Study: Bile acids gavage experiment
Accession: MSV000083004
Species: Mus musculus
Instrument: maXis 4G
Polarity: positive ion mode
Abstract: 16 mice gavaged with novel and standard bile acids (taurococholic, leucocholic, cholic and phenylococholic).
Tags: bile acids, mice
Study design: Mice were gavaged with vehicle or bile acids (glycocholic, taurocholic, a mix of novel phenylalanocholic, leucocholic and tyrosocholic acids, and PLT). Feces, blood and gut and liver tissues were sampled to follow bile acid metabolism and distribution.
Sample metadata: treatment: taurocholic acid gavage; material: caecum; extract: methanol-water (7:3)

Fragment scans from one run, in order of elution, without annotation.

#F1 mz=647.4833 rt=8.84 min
159.0435 6
229.0375 5
325.1645 6
333.2405 10
337.1847 6
337.2350 100
338.2398 23
351.2138 6
367.2425 13
368.2544 7
511.2841 6
645.4708 13
645.5679 5
647.4779 24

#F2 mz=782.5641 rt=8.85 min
146.9842 100
184.0743 99
363.2853 58
364.2906 12
443.3085 23
577.5151 20
597.4826 19
599.4977 45
600.5022 17
721.4771 24
723.4928 50
724.4931 22
780.5471 27
782.5649 89

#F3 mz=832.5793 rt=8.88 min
86.1024 23
146.9843 93
184.0745 39
647.5010 25
649.5130 72
650.5192 45
651.5295 32
771.4925 26
773.5068 66
774.5125 34
774.5771 43
775.5262 26
830.5686 35
832.5790 100

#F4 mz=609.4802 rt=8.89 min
111.1231 3
144.0819 2
145.0888 4
184.0733 11
261.1057 3
279.1837 2
297.1697 2
300.1075 2
327.2254 100
328.2274 25
329.2235 2
341.2102 3
367.3212 5
541.2878 2

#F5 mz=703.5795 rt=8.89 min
103.0777 4
123.0422 4
147.1052 5
184.0743 100
185.0764 9
223.0955 4
235.0930 4
235.1504 5
327.2233 3
363.2858 54
364.2910 15
365.2997 23
366.2862 4
701.4905 4

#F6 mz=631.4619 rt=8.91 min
95.0902 7
104.1109 13
105.1169 6
115.0742 7
194.9962 6
207.1400 6
265.0402 9
327.2257 100
328.2247 23
332.2058 6
447.2618 7
569.3618 19
570.3564 13
629.4671 13

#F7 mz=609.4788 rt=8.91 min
109.1058 8
133.0932 6
145.0913 21
181.0887 6
184.0755 56
186.0188 8
269.0299 7
325.2102 7
327.1566 9
327.2256 100
328.2293 17
367.3233 11
447.2158 7
606.4298 8

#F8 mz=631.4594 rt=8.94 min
104.1131 15
146.9843 15
179.1050 7
185.1139 7
197.0805 7
199.1470 7
265.0402 12
327.2252 100
328.2285 14
569.3618 8
570.3599 11
628.4562 9
629.4596 7
631.4619 10

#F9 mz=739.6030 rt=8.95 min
133.0876 6
146.9807 4
147.1066 6
177.1150 5
184.0738 51
185.0779 10
191.1292 6
195.1009 3
199.0904 3
235.1524 3
381.2956 100
382.2987 25
383.1665 3
383.3092 8

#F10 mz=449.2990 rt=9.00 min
98.9876 23
112.9999 6
137.0999 6
151.0769 100
152.0784 7
155.0151 19
159.0799 11
177.0921 7
183.0415 6
191.1040 34
205.0762 11
206.1199 6
389.1426 6
447.2989 7

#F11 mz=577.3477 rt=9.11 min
97.1057 4
117.0745 4
135.0064 8
135.1150 4
149.0935 4
149.1372 5
184.0767 13
197.1323 4
235.1144 5
282.0993 4
363.2842 5
465.2447 4
511.2812 5
577.3464 100

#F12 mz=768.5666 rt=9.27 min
89.0640 13
133.0873 31
146.9840 11
147.1038 15
161.1173 13
177.1159 18
184.0754 100
191.1332 22
199.0978 9
226.9517 8
239.2411 9
373.2206 9
577.5089 8
627.5362 7

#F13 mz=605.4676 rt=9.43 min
105.0745 10
151.0730 10
177.0878 7
178.9966 7
200.9551 6
235.0932 7
307.2213 44
308.2326 8
309.1245 16
321.2389 29
322.2456 7
481.2634 7
603.4262 8
605.4717 100

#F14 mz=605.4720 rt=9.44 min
151.0792 3
153.0574 3
184.0699 3
195.1046 3
307.2248 57
308.2267 16
309.1179 13
321.1235 4
321.2386 22
322.2376 5
335.1873 4
397.3718 3
447.2453 3
605.4720 100

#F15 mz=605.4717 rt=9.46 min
135.0058 2
184.0689 2
184.8878 2
218.1981 1
235.1040 2
277.1340 2
307.2243 43
308.2256 16
309.1180 2
321.2391 27
322.2444 4
359.2235 1
603.4929 1
605.4741 100

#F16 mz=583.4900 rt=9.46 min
109.1069 7
153.1276 10
156.9691 6
193.2011 8
210.0908 7
217.1941 16
235.2065 28
240.1216 7
253.2162 10
271.1496 8
299.1389 100
300.1429 21
301.1571 7
581.3176 6

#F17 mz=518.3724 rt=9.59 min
110.0746 5
123.0422 5
135.0015 4
181.0871 6
190.1373 5
279.1235 5
305.1293 23
361.1899 100
362.1934 12
417.2552 30
418.2560 13
419.2560 5
453.2324 6
473.3153 10

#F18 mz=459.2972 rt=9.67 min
95.0541 7
123.0895 4
135.1171 5
147.1211 5
185.1267 5
191.0035 9
235.0503 100
236.0552 19
291.1144 93
292.1180 16
293.1172 4
319.1791 4
347.1755 65
348.1947 7

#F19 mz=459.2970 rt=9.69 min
109.1052 6
163.0045 7
235.0533 100
236.0559 8
240.0881 6
251.1314 7
291.1122 85
292.1129 10
347.1333 8
347.1773 41
348.1762 9
350.1697 6
350.3194 9
457.3447 7

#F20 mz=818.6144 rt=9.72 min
129.0965 15
131.0886 9
145.1222 11
177.1154 19
184.0739 100
191.1287 8
199.0992 11
201.1295 9
219.1219 10
221.1375 10
249.1617 7
481.2844 44
482.2854 11
519.3040 8

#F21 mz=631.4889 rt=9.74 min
162.0533 6
175.1458 6
184.8919 7
221.1475 5
226.9356 6
227.0874 7
244.9739 6
285.1297 6
321.1776 7
321.2357 47
333.2389 100
334.2471 20
344.1784 5
631.4933 22

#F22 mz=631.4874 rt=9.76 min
95.0874 4
121.1076 4
122.0572 4
123.0461 6
135.0065 4
299.1272 4
321.2415 44
322.2386 9
333.2398 100
334.2465 13
335.2478 4
361.2333 4
417.2989 4
629.5256 5

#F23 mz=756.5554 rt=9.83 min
184.0744 100
185.0785 5
756.5591 27

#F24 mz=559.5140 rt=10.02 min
107.0940 7
137.0896 4
155.0890 5
157.0798 4
163.1122 4
175.0363 5
223.0982 4
265.1290 4
282.2756 9
301.1224 7
325.1619 4
395.3514 4
557.4312 10
559.5132 100

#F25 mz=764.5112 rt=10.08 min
148.0062 11
184.0742 100
185.0805 19
199.0928 9
205.1395 8
226.9493 11
237.1078 10
243.1275 7
251.0889 8
447.2907 8
624.5005 7
651.4440 8
717.4940 20
718.4998 8

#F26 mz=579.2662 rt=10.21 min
123.0460 6
142.9412 46
155.0115 4
155.1057 6
164.9221 100
182.9306 6
237.1095 8
282.2772 12
283.2672 5
289.1219 4
299.1643 4
315.1854 4
323.1479 4
511.3180 5

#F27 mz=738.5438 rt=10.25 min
123.0451 8
133.0886 11
159.1188 6
159.1389 7
166.9242 7
180.1064 6
184.0742 31
191.1300 10
266.1795 6
351.1746 6
365.1637 8
563.3677 6
651.3863 6
738.5475 100

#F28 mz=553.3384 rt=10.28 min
142.9386 37
160.9496 6
237.1103 10
267.1186 7
281.3049 7
295.2152 6
441.2184 40
497.2330 8
497.2779 100
498.2765 29
550.6272 89
551.4619 7
551.5172 6
551.6278 48

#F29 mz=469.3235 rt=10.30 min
104.9965 100
159.1222 6
165.0854 5
166.0570 5
205.1606 5
223.0988 10
295.1517 6
306.1962 6
311.2932 14
368.3653 5
409.3116 14
410.2600 6
451.2939 5
469.3271 45

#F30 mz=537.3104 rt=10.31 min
104.9960 46
123.0432 7
180.1083 7
249.1116 8
253.1074 7
279.1280 9
281.3000 8
282.2791 77
283.2793 16
299.3036 8
351.1732 7
409.3129 18
469.3244 100
470.3297 21

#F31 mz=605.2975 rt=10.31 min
104.9954 15
123.0888 5
126.1017 5
179.0157 6
198.9987 6
223.0777 6
267.1244 7
271.0941 5
324.2043 9
359.0928 6
404.1813 7
410.3013 6
469.3258 100
470.3235 20

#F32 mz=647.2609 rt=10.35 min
120.9921 8
135.0090 11
142.9419 12
164.9227 100
172.9845 5
195.0965 9
232.9065 22
237.1089 6
261.2172 6
361.2006 7
443.3078 30
444.3129 10
644.5092 6
645.4805 8

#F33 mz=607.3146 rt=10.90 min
104.9948 10
135.0073 17
165.1641 7
177.0793 7
200.9530 8
245.1116 6
283.2634 10
307.1810 7
319.1969 7
412.3218 8
471.3358 100
472.3386 17
483.2935 7
605.4578 11

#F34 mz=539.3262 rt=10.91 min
97.0668 10
104.9962 58
123.0441 23
135.0075 9
158.9677 9
193.0883 11
200.9525 9
237.1117 10
282.2771 14
295.1624 13
311.2943 20
411.3195 19
471.3422 100
472.3411 37

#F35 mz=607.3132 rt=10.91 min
104.9942 18
161.1024 5
200.9520 12
237.1143 4
269.0149 6
269.1306 9
279.1107 5
367.2329 6
412.3126 4
451.2448 5
471.3414 100
472.3506 24
539.3226 5
545.3481 4

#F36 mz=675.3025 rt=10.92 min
104.9981 6
132.9945 7
200.9526 9
237.1171 6
270.9783 6
294.2121 6
435.2789 8
471.3414 100
472.3483 28
473.3557 8
539.3205 10
551.3690 6
590.4809 9
591.4930 7

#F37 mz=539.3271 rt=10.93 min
104.9970 55
119.0149 8
135.0057 18
200.9493 10
223.0950 13
237.1156 14
253.1423 8
263.1557 9
282.2751 31
283.2818 10
411.3168 9
471.3375 100
472.3453 21
537.3138 8

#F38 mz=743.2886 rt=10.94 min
123.0432 7
181.0804 8
184.0715 11
197.0792 12
226.9514 10
337.1626 7
439.1828 7
471.3404 100
472.3442 22
473.3394 9
539.3439 13
617.4470 9
699.4836 8
741.5642 7

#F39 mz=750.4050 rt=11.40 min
135.0073 6
136.0031 5
137.0599 7
158.9693 9
323.1475 5
369.1903 7
383.1923 5
612.4464 5
709.3777 100
710.2758 5
710.3776 46
711.3846 47
712.3648 16
746.5916 8

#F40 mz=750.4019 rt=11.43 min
163.0017 8
177.0940 6
179.1030 6
211.1001 6
377.1561 5
377.1966 5
458.3079 5
481.2669 5
612.4499 7
619.5552 6
709.3820 100
710.3798 35
711.3840 34
712.3968 19

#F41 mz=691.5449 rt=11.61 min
158.9647 10
177.0860 6
179.1050 7
185.1001 6
205.0432 7
226.9521 10
305.1617 7
353.2665 27
361.2791 7
369.1885 6
371.1884 6
451.2429 7
559.5206 7
691.5432 100

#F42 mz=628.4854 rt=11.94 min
135.0069 18
177.0169 6
203.1077 7
267.1172 6
269.1424 7
307.1112 10
323.1234 7
369.1848 7
447.3037 6
560.4422 12
560.5023 100
561.4524 10
561.5065 53
562.5120 15

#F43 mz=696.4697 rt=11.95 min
159.0455 6
161.0238 7
172.0366 6
237.1120 9
245.0782 6
323.1363 10
421.2129 10
421.2715 6
495.2765 9
551.2794 6
560.4335 9
560.4993 100
561.4991 34
562.5162 10

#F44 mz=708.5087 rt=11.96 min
439.2047 14
495.2675 61
496.2681 20
497.2808 5
551.3305 95
552.3317 37
553.3442 4
607.3927 100
608.3936 34
609.4007 9
610.3955 4
663.4574 52
664.4567 33
665.4690 5

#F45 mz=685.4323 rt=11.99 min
685.2916 1
685.4362 100

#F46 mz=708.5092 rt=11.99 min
439.2013 7
495.2660 53
496.2664 20
497.2730 6
551.1993 4
551.3279 100
552.3285 32
553.3394 8
607.3922 91
608.3978 36
609.3948 11
663.4557 84
664.4562 34
665.4680 7

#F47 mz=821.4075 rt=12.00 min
156.9875 5
163.0013 5
193.0894 3
195.1407 4
221.1207 4
226.9526 4
249.1376 3
301.1449 3
355.1507 4
685.3475 4
685.4366 100
686.4412 49
687.4362 11
715.3710 3

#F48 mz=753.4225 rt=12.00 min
158.9719 8
176.0683 7
209.1226 11
270.9780 8
338.1340 8
495.2628 11
496.2664 6
551.3221 9
552.3529 6
607.3911 17
663.4569 8
685.4372 100
686.4431 28
687.4399 8

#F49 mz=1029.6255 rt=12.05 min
158.9640 15
193.0797 10
226.9537 28
237.1204 13
363.1794 9
365.1560 35
365.1968 40
366.1952 17
366.9594 9
367.1712 100
368.1737 24
369.1927 69
370.1796 12
902.7444 8

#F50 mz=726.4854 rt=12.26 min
86.1035 3
175.1362 5
237.1093 4
253.1143 4
267.1210 4
270.9939 3
296.9996 3
364.1828 4
382.1118 3
409.1866 3
685.4340 100
686.3820 3
686.4421 34
687.4420 11

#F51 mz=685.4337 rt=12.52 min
77.0435 4
176.0647 4
181.0840 4
222.0493 4
237.1106 8
255.0602 4
313.2743 4
315.1133 4
347.1817 4
369.1833 4
401.1158 4
615.5135 4
616.5480 4
685.4321 100

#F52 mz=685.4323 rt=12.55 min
123.0429 8
135.0027 6
164.0771 4
179.1010 4
184.9851 4
213.1063 4
223.0954 5
237.1052 4
275.1629 5
365.1919 5
481.2672 4
615.5083 4
683.6216 4
685.4351 100

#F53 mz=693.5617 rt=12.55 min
179.0682 4
181.0859 4
183.0594 3
195.1007 8
242.9799 4
261.1419 4
293.0896 4
305.1295 6
307.1099 5
351.1880 4
353.2628 7
407.1628 4
482.2620 4
693.5674 100

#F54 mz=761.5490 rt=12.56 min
99.0452 5
124.0446 7
137.0626 10
184.0734 50
226.9492 13
233.0449 6
235.1285 7
287.1353 7
321.1227 6
343.1776 5
353.2563 6
693.5654 100
694.5774 36
759.4989 6

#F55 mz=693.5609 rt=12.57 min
176.0647 2
181.0861 3
195.0991 4
226.9534 4
233.1157 2
243.0894 2
279.1501 2
324.1510 2
353.2584 13
354.2598 3
356.0652 3
363.2853 2
367.1754 2
693.5630 100

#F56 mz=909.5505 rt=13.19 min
184.0751 5
265.0072 7
283.0186 100
286.9846 8
311.1395 5
443.2476 7
509.2039 12
627.5297 8
628.5269 5
649.5226 13
650.5209 8
780.5471 5
837.6655 5
909.5414 30

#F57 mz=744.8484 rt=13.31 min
133.0882 7
146.9870 7
158.9656 9
184.0772 12
200.9545 100
201.9565 5
226.9509 47
310.9255 5
336.9258 46
337.9341 5
404.9078 24
472.8891 9
514.8804 5
582.8785 5

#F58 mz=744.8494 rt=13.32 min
158.9668 32
184.0719 9
200.9541 100
226.9529 51
268.9341 8
270.8685 6
279.1205 6
333.8913 7
336.9300 73
362.9297 10
378.9180 12
404.9162 27
472.8900 7
650.8646 8
